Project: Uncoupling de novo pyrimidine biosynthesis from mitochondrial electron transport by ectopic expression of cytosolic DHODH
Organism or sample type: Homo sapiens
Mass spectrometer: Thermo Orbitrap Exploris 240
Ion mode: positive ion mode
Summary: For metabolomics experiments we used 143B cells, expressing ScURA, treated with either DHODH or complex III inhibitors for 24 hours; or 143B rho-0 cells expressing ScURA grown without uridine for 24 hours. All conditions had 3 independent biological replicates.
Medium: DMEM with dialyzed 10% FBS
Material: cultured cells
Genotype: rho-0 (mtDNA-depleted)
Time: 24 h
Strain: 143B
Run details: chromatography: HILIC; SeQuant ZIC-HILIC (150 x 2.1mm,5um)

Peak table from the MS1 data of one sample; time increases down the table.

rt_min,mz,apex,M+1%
8.07,542.663,1.4e5,-
8.07,389.623,1.2e5,-
8.07,397.166,1.0e5,-
8.09,245.113,1.1e6,16
8.09,377.151,5.9e5,-
8.09,397.157,2.5e5,-
8.09,184.205,1.4e5,-
8.09,306.076,8.8e4,-
8.10,345.106,2.0e5,-
8.12,428.179,8.2e5,-
8.12,381.104,2.3e5,-
8.12,329.005,1.8e5,-
8.12,264.048,1.4e5,-
8.12,332.186,1.0e5,-
8.12,462.121,9.0e4,-
8.12,553.654,8.8e4,-
8.12,129.066,8.0e4,-
8.12,546.203,7.6e4,-
8.13,449.088,1.7e5,-
8.13,514.143,1.5e5,-
8.13,162.076,1.4e5,-
8.13,336.577,8.7e4,-
8.13,313.176,8.6e4,-
8.13,411.103,6.2e4,-
8.15,146.165,1.0e6,-
8.15,222.029,5.1e5,-
8.15,382.019,2.5e5,-
8.15,284.033,2.4e5,-
8.15,473.138,1.3e5,-
8.15,219.098,1.1e5,-
8.15,170.096,8.0e4,-
8.15,684.203,7.2e4,-
8.15,365.112,6.9e4,-
8.15,531.137,6.7e4,-
8.17,176.103,4.1e5,-
8.17,417.143,3.7e5,12
8.17,228.037,2.3e5,-
8.17,218.150,2.2e5,-
8.17,308.579,1.9e5,-
8.17,416.112,1.7e5,-
